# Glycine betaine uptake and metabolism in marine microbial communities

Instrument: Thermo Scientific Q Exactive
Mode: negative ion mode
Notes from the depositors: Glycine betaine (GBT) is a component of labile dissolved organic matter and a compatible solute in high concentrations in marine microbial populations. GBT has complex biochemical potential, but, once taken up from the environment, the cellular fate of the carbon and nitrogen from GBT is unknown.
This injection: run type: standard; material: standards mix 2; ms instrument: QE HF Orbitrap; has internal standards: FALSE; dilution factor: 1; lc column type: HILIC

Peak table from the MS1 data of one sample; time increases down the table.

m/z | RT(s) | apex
284.2681 | 646 | 1.3e5
148.0509 | 647 | 1.9e5
134.9809 | 647 | 1.8e5
272.9246 | 647 | 1.3e5
246.9301 | 648 | 2.0e5
293.1762 | 648 | 1.1e5
171.1384 | 649 | 1.4e5
60.8696 | 651 | 6.7e5
174.0588 | 651 | 2.6e5
188.9539 | 651 | 1.7e5
214.9334 | 651 | 1.4e5
76.9688 | 651 | 1.4e5
122.9665 | 651 | 8.5e4
218.0491 | 652 | 2.8e5
71.0127 | 652 | 1.9e5
228.0018 | 653 | 1.7e5
87.0076 | 655 | 1.6e5
68.0130 | 656 | 2.8e5
79.9561 | 656 | 2.1e5
114.9351 | 658 | 3.6e5
61.0053 | 659 | 2.2e5
63.9995 | 659 | 1.7e5
133.0511 | 659 | 1.5e5
163.9993 | 659 | 1.2e5
122.0350 | 659 | 1.2e5
81.0446 | 660 | 2.0e5
118.0400 | 660 | 1.9e5
111.0553 | 660 | 1.6e5
60.9739 | 660 | 1.4e5
114.0186 | 660 | 1.2e5
173.0457 | 660 | 8.9e4
60.9670 | 661 | 4.9e5
271.0044 | 661 | 1.6e5
61.0098 | 661 | 1.5e5
163.9867 | 661 | 1.4e5
146.0238 | 661 | 1.0e5
114.9352 | 662 | 3.0e5
121.0509 | 662 | 2.9e5
215.0740 | 662 | 1.8e5
186.0780 | 662 | 1.6e5
145.0510 | 663 | 4.5e5
237.1244 | 663 | 1.1e5
228.0050 | 664 | 2.2e5
213.0730 | 664 | 1.8e5
95.0240 | 664 | 9.7e4
89.0233 | 665 | 1.8e5
203.0559 | 665 | 9.0e4
88.0028 | 668 | 1.6e5
63.9995 | 670 | 1.7e5
115.0027 | 670 | 1.1e5
60.9670 | 671 | 4.7e5
99.0077 | 671 | 1.6e5
279.0953 | 672 | 1.5e5
210.0592 | 672 | 1.3e5
196.0540 | 673 | 2.2e5
214.0803 | 673 | 1.5e5
71.0127 | 673 | 1.4e5
138.0187 | 673 | 1.4e5
199.1700 | 673 | 1.3e5
145.0511 | 674 | 6.0e5
261.0971 | 674 | 1.1e5
82.0287 | 675 | 4.4e5
107.0434 | 675 | 2.4e5
114.0186 | 675 | 1.7e5
96.0080 | 675 | 1.3e5
129.0547 | 676 | 1.7e5
203.9284 | 676 | 1.1e5
129.0912 | 677 | 1.5e5
284.2679 | 677 | 1.0e5
331.5557 | 678 | 3.5e5
143.0705 | 678 | 2.4e5
60.8695 | 679 | 6.2e5
146.0716 | 679 | 1.2e5
148.0508 | 680 | 4.6e5
121.0510 | 680 | 4.2e5
163.0618 | 680 | 3.9e5
131.0354 | 680 | 3.9e5
157.0511 | 680 | 3.0e5
159.0667 | 680 | 2.8e5
122.0346 | 680 | 2.7e5
217.0328 | 680 | 1.1e5
134.9811 | 681 | 1.4e5
147.0291 | 681 | 9.3e4
188.0641 | 682 | 2.0e5
249.9704 | 682 | 1.4e5
61.0054 | 683 | 2.0e5
215.0740 | 684 | 2.0e5
92.0243 | 685 | 5.0e5
65.0134 | 685 | 4.6e5
68.0130 | 685 | 4.6e5
134.0351 | 685 | 3.2e5
138.0664 | 685 | 2.6e5
117.9277 | 686 | 1.4e5
235.0311 | 686 | 8.8e4
157.0611 | 686 | 4.9e5
123.9011 | 686 | 1.5e5
133.0510 | 687 | 2.5e5
133.9842 | 687 | 1.5e5
129.0911 | 687 | 1.5e5
61.0270 | 688 | 3.3e5
